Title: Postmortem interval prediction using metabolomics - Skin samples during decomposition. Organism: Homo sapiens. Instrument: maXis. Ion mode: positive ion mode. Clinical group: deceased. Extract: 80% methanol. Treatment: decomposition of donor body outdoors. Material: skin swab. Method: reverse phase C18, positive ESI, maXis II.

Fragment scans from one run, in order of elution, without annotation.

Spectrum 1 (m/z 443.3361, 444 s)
#Mass RA
443.331 100
259.031 16
175.148 16
397.347 15
179.071 14
441.322 14
128.045 11
201.168 11
353.198 11
178.122 10

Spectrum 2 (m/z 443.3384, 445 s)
#Mass RA
443.334 100
441.317 24
109.100 13
233.076 11
315.095 11
389.176 9
175.140 9
285.237 9
441.373 9
261.240 8

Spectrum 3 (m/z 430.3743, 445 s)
#Mass RA
411.360 100
430.373 96
412.364 43
123.083 43
428.306 42
197.082 40
171.120 37
393.339 35
215.178 35
295.239 35

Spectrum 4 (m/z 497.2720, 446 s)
#Mass RA
277.219 100
295.228 99
295.209 77
441.196 75
109.103 68
183.173 68
189.121 65
183.146 59
495.378 55
295.167 54

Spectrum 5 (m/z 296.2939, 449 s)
#Mass RA
296.295 100
279.236 11
179.143 8
91.057 6
112.073 6
277.218 5
114.091 5
226.196 5
193.134 5
111.062 4

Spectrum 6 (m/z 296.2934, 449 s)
#Mass RA
296.293 100
279.233 37
277.208 33
249.231 18
254.273 18
97.105 16
137.116 15
279.153 13
254.216 13
189.108 13

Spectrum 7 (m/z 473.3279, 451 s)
#Mass RA
195.097 100
471.317 37
301.211 30
261.103 21
453.343 16
471.254 13
196.105 12
169.049 11
425.344 11
457.340 11

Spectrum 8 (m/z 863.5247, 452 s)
#Mass RA
863.524 100
445.316 13
637.323 4
227.213 4
357.264 4
371.227 4
289.168 4
402.295 4
547.259 4
861.557 4

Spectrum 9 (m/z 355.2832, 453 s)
#Mass RA
331.304 100
349.313 64
282.258 53
319.154 51
191.177 48
330.179 47
235.175 46
175.148 45
189.044 38
298.182 38

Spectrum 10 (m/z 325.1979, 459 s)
#Mass RA
325.200 100
308.794 3
309.272 3
283.262 3
209.160 2
309.188 2
305.282 2
322.188 1
297.174 1

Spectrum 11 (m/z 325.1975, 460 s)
#Mass RA
325.198 100
269.145 4
221.215 3
309.241 2
287.142 2
267.136 2
211.187 2
240.202 2
245.236 2
264.162 2

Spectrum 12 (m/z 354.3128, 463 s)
#Mass RA
331.293 100
352.203 66
137.125 65
338.206 62
95.088 60
139.152 59
239.177 56
283.199 53
310.154 50
301.278 49

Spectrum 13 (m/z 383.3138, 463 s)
#Mass RA
383.311 100
338.346 15
367.282 13
381.302 11
223.128 7
133.102 7
222.079 7
368.358 7
358.185 7
381.216 7

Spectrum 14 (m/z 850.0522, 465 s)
#Mass RA
808.012 100
850.040 39
337.092 23
675.988 21
847.544 17
227.934 16
808.980 16
375.179 14
213.149 14
408.987 14

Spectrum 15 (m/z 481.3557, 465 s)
#Mass RA
481.353 100
479.349 6
141.089 3
259.246 3
149.111 3
193.158 3
189.111 2
235.128 2
221.188 2
395.300 2

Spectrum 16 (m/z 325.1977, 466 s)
#Mass RA
325.201 100
265.255 19
284.293 11
283.264 8
247.241 7
88.115 7
284.257 5
266.255 5
177.163 4
171.139 4

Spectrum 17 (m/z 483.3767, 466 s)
#Mass RA
483.372 100
481.350 40
229.133 7
481.286 6
95.089 5
239.243 5
181.096 5
168.089 4
240.243 4
203.063 4

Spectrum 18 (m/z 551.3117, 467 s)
#Mass RA
551.314 100
549.396 8
170.148 7
250.180 7
131.057 6
296.119 6
476.243 6
549.305 6
230.054 6
531.563 6

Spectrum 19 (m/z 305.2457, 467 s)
#Mass RA
145.075 100
89.024 91
288.150 72
289.179 59

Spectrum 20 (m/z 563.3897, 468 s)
#Mass RA
283.263 100
265.249 72
207.135 53
563.394 53
251.132 31
267.166 22
261.117 20
298.145 19
325.189 19
247.237 17

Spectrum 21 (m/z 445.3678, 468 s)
#Mass RA
427.352 100
443.326 83
303.235 74
428.365 61
443.277 53
381.351 50
425.354 50
409.361 45
269.190 40
426.387 39

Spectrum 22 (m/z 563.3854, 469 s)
#Mass RA
207.138 100
325.192 65
298.143 53
265.256 52
251.123 51
267.153 51
249.147 38
561.383 37
247.245 33
207.100 31

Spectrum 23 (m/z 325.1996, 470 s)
#Mass RA
325.198 100
247.228 6
115.075 6
283.263 4
323.215 4
247.259 4
283.221 4
97.086 3
265.133 3
181.147 3

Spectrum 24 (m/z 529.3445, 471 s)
#Mass RA
269.072 100
251.056 98
381.194 96
325.124 85
382.189 71
195.061 64
339.285 60
245.132 57
227.124 55
270.070 50

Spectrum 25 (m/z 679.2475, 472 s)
#Mass RA
365.138 100
337.104 51
366.136 26
365.096 24
338.109 9
516.460 7
676.473 7
200.859 6
498.447 5
213.165 5

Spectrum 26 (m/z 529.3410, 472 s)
#Mass RA
509.379 100
227.125 80
245.136 73
339.292 60
227.104 48
510.395 44
529.347 43
189.118 34
527.372 34
527.303 29

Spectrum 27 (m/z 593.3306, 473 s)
#Mass RA
593.330 100
421.367 15
591.389 15
537.269 14
591.470 11
591.321 11
265.243 10
97.101 10
249.131 10
389.125 10

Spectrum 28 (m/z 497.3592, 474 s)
#Mass RA
495.351 100
381.293 99
465.345 57
423.300 50
101.061 45
361.282 42
380.333 42
270.206 39
426.275 39
495.316 39

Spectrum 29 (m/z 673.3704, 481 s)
#Mass RA
673.365 100
407.202 26
671.491 17
307.144 13
408.203 13
670.935 12
671.441 10
281.186 10
310.320 9
333.108 9

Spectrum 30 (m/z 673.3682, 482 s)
#Mass RA
673.373 100
407.205 42
408.208 9
617.303 7
671.481 7
544.235 6
201.157 6
421.316 5
360.184 5
670.427 5

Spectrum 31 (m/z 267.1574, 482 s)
#Mass RA
267.155 100
97.087 26
211.077 24
250.145 21
265.244 20
108.091 18
249.135 14
249.200 14
263.067 8
147.175 8

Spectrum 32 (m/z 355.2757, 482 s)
#Mass RA
183.138 100
279.221 80
169.153 69
331.300 48
255.006 47
251.251 37
170.132 35
277.213 34
261.223 31
149.124 29

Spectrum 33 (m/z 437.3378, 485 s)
#Mass RA
437.342 100
419.322 4
207.174 3
435.310 3
279.180 3
283.234 3
435.383 3
179.082 3
285.208 3
391.298 3

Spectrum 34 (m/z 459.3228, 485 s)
#Mass RA
459.324 100
303.230 8
429.246 7
179.150 7
105.071 6
163.077 5
95.077 5
457.312 5
439.346 5
457.335 5

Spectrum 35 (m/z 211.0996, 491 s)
#Mass RA
149.058 100
105.023 25

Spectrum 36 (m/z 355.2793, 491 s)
#Mass RA
355.284 100
265.226 21
160.125 20
310.313 16
95.084 16
107.072 14
97.086 13
147.085 13
333.284 12
222.048 12

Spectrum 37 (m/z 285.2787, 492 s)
#Mass RA
89.062 100
109.092 89
121.095 75
93.070 72
159.127 69
85.101 65
279.717 55
107.065 49
173.147 32

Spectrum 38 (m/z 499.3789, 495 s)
#Mass RA
499.373 100
497.337 26
195.126 22
163.074 20
313.287 16
154.115 13
167.144 13
189.169 13
275.242 13
481.384 13

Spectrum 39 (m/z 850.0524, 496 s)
#Mass RA
807.991 100
850.045 56
808.992 23
807.939 22
259.172 21
229.101 20
848.536 20
182.150 19
563.907 19
152.068 18

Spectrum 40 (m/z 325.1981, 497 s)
#Mass RA
325.199 100
308.197 7
127.040 6
265.246 5
256.272 5
243.213 4

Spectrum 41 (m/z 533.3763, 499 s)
#Mass RA
533.381 100
531.384 12
531.339 9
374.201 8
251.127 7
252.175 7
476.778 7
516.384 6
228.040 6
242.208 6

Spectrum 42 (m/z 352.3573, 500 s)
#Mass RA
352.355 100
312.323 22
163.148 11
309.280 10
137.132 10
296.303 9
166.059 9
334.354 7
224.098 4
294.882 3

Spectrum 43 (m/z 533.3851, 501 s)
#Mass RA
531.346 100
277.228 83
199.108 53
299.262 50
261.102 46
488.408 46
531.402 44
135.119 41
224.181 37
237.222 37

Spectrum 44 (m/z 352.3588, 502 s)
#Mass RA
352.358 100
312.325 15
95.088 12
256.259 9
313.348 9
184.174 9
249.195 8
312.275 8
199.171 7
241.244 7

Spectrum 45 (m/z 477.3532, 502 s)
#Mass RA
477.356 100
459.342 17
183.152 16
439.359 16
113.096 15
254.127 14
203.135 14
137.137 13
149.133 13
358.142 13

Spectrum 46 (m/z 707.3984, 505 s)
#Mass RA
707.395 100
653.355 19
365.123 19
427.161 14
577.355 14
233.172 14
337.098 14
297.023 11
371.104 11
654.323 11

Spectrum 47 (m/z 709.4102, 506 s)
#Mass RA
709.409 100
707.394 43
365.133 5
651.325 4
579.286 4
653.361 3
477.198 3
366.124 3
227.121 2
595.268 2

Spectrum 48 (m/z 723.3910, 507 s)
#Mass RA
723.398 100
667.324 14
611.257 9
611.299 8
721.482 8
612.251 8
555.203 8
556.189 6
499.175 6
421.230 5

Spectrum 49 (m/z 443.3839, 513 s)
#Mass RA
201.170 100
441.312 85
443.381 83
123.084 82
83.047 72
441.367 70
203.147 62
407.435 61
167.147 61
155.103 58

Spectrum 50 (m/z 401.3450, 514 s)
#Mass RA
399.305 100
213.170 28
399.254 28
167.142 21
163.115 19
334.279 19
187.028 18
110.102 17
121.099 17
276.273 16

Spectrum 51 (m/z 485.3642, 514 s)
#Mass RA
483.377 100
483.312 26
323.300 21
110.090 20
411.279 18
125.079 15
325.290 15
91.053 14
312.251 14
483.214 14

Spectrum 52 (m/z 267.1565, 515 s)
#Mass RA
267.155 100
249.140 28
221.997 14
231.208 13
230.127 5

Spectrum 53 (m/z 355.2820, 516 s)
#Mass RA
355.285 100
263.287 21
126.127 17
149.096 16
230.137 13
222.063 11
183.124 7
320.952 5
272.852 3

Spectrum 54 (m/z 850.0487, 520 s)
#Mass RA
807.974 100
808.008 81
850.048 61
847.571 48
847.546 45
686.569 42
245.938 37
319.271 37
313.270 35
847.617 34

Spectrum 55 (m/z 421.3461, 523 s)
#Mass RA
421.341 100
180.992 48
231.177 25
217.162 24
173.132 19
185.129 19
401.368 17
202.135 17
273.266 15
419.330 15

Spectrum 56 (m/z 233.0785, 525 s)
#Mass RA
233.081 100
233.042 24
232.128 7

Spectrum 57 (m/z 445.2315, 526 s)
#Mass RA
445.232 100
443.329 64
427.359 41
185.129 30
167.076 30
181.083 28
345.313 28
259.047 27
191.186 27
122.094 26

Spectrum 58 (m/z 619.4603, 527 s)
#Mass RA
617.483 100
600.463 38
335.209 24
616.403 24
617.410 23
617.350 19
616.474 19
265.264 18
211.062 18
260.144 17

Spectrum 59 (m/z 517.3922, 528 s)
#Mass RA
517.386 100
233.115 31
234.109 23
235.128 20
164.118 16
133.103 15
119.077 14
135.108 14
460.286 14
503.405 14

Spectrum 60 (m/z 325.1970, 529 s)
#Mass RA
325.197 100
167.998 5
224.192 3
212.007 3
297.309 3
323.152 2

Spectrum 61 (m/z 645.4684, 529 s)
#Mass RA
645.470 100
557.389 66
643.391 33
129.103 31
304.168 26
628.441 26
335.210 24
310.200 23
303.211 23
279.187 22

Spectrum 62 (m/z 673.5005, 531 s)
#Mass RA
671.493 100
671.449 63
671.538 54
503.360 49
205.127 42
391.257 41
670.483 40
653.618 40
265.172 39
229.103 34

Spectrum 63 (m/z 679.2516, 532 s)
#Mass RA
365.141 100
337.105 61
663.448 56
664.457 51
607.397 33
495.261 28
366.136 26
677.517 25
338.113 19
551.318 19

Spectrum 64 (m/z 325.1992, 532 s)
#Mass RA
325.202 100
323.200 6
262.880 4
269.136 4
244.178 3
321.268 3
163.076 3
187.129 3
157.058 2
101.073 2

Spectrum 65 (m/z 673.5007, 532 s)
#Mass RA
673.494 100
671.495 58
671.431 26
584.396 21
335.222 20
583.399 17
377.321 15
391.259 14
128.060 13
317.211 13

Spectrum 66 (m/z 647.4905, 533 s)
#Mass RA
647.491 100
337.107 65
229.147 15
121.062 13
645.475 12
149.133 11
317.217 11
97.060 11
275.207 11
337.058 11

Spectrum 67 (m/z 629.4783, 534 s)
#Mass RA
627.482 100
627.441 34
411.365 29
97.069 17
293.185 17
207.176 16
347.215 15
627.339 15
590.310 15
227.111 14

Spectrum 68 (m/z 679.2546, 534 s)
#Mass RA
365.131 100
337.107 72
663.451 37
676.497 25
664.449 17
551.323 16
366.138 15
163.084 15
383.134 15
677.473 14

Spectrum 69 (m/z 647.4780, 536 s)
#Mass RA
337.100 100
647.487 77
645.480 53
333.314 30
530.422 29
573.382 26
359.202 25
352.288 25
159.033 24
645.564 24

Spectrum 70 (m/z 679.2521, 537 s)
#Mass RA
365.133 100
337.104 38
366.139 24
677.596 20
663.436 16
495.262 13
340.343 11
282.250 10
676.484 10
338.109 9

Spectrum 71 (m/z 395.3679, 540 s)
#Mass RA
395.372 100
393.317 55
171.072 23
227.186 21
159.116 20
195.132 20
201.171 19
148.124 18
269.176 18
209.118 17

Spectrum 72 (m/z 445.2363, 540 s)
#Mass RA
445.234 100
443.396 43
443.338 39
238.009 18
108.088 17
277.017 17
91.055 17
259.033 16
384.388 14
426.344 14

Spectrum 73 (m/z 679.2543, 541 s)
#Mass RA
365.134 100
337.103 37
366.140 25
338.119 12
675.507 11
493.373 7
439.201 6
677.480 6
199.067 5
123.058 5

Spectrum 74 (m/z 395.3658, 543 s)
#Mass RA
145.105 100
193.200 94
195.109 81
282.216 74
393.321 73
199.144 71
135.119 63
184.100 53
120.083 52
165.166 48

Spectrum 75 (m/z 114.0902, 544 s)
#Mass RA
114.093 100
114.067 22

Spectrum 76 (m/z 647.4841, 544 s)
#Mass RA
337.104 100
517.345 39
645.461 37
645.421 36
356.283 24
293.203 23
610.521 19
517.286 19
97.103 19
622.588 18

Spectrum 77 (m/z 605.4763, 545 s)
#Mass RA
605.469 100
603.448 52
365.142 42
547.526 35
603.398 34
424.384 34
248.238 33
261.098 33
465.378 31
338.289 30

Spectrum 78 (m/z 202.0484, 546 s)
#Mass RA
202.050 100
185.124 26
174.980 18
174.053 16

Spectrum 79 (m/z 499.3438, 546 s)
#Mass RA
499.342 100
97.097 21
496.346 18
470.314 17
496.399 15
200.078 15
323.284 14
497.385 14
346.322 14
262.265 14

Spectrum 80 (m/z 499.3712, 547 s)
#Mass RA
114.095 100
497.368 80
197.126 74
126.103 71
262.116 64
296.267 58
446.400 57
159.084 52
461.444 52
496.392 52

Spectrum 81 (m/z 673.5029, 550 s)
#Mass RA
673.508 100
585.409 99
586.423 35
655.501 34
586.394 31
211.068 18
504.374 16
671.475 15
587.407 15
585.360 12

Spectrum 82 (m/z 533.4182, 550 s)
#Mass RA
533.421 100
531.383 26
279.221 24
131.070 21
424.369 19
105.068 15
252.205 13
249.158 13
265.253 13
517.481 13

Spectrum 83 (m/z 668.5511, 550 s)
#Mass RA
339.290 100
534.414 94
493.390 76
533.404 55
617.518 53
335.263 49
535.430 46
351.252 44
261.228 39
533.461 38

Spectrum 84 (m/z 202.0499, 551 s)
#Mass RA
202.047 100
182.965 18
87.031 16

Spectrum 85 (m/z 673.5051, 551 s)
#Mass RA
673.511 100
585.426 40
655.482 30
586.396 17
279.227 15
307.261 15
277.220 13
452.275 13
671.502 11
657.531 11

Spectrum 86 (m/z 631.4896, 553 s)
#Mass RA
631.489 100
629.473 76
628.476 13
629.379 12
615.511 12
110.109 11
177.087 11
339.297 11
335.260 9
345.211 9

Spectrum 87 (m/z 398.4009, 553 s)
#Mass RA
398.397 100
396.376 21
117.071 21
241.150 19
363.370 19
95.109 16
337.094 15
363.221 13
201.134 13
192.184 13

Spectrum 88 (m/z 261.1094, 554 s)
#Mass RA
261.110 100
87.804 4

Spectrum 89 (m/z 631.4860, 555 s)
#Mass RA
631.491 100
629.469 58
301.219 16
616.505 12
311.262 11
334.214 11
373.269 11
229.145 10
629.563 10
334.945 10

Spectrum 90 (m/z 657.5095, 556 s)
#Mass RA
657.507 100
655.505 6
295.193 5
655.603 4
339.107 4
403.210 4
182.159 4
261.163 4
403.193 4
339.306 3

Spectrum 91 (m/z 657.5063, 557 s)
#Mass RA
657.506 100
655.482 12
375.236 11
320.211 6
339.281 5
284.236 4
95.088 4
319.228 4
386.255 4
414.397 4

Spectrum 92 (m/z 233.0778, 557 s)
#Mass RA
233.079 100
155.134 4

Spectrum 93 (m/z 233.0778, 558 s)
#Mass RA
233.081 100
105.067 14

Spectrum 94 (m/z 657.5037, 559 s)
#Mass RA
657.506 100
655.493 19
655.473 16
339.280 12
99.043 12
655.530 11
195.140 11
161.127 10
308.261 10
592.340 10

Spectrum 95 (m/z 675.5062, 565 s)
#Mass RA
365.147 100
675.499 89
337.104 52
307.265 35
673.511 21
421.357 20
307.227 20
640.569 17
377.337 15
117.085 14

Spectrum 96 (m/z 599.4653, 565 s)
#Mass RA
599.460 100
279.199 38
317.211 37
313.181 31
298.257 29
93.073 26
365.111 24
188.124 23
447.307 23
313.212 22

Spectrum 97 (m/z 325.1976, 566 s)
#Mass RA
325.195 100
309.166 11
230.880 8
321.945 5

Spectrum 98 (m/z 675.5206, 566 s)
#Mass RA
365.139 100
545.386 69
307.264 57
337.108 43
391.246 35
309.268 20
310.285 16
673.478 15
280.260 15
337.020 15

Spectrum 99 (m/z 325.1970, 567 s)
#Mass RA
325.200 100
267.090 12
284.921 9
180.996 9
323.184 6

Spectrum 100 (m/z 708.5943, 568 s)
#Mass RA
227.200 100
365.134 73
708.603 41
227.166 15
365.091 13
366.140 10
228.202 10
706.548 9
705.514 8
209.150 7
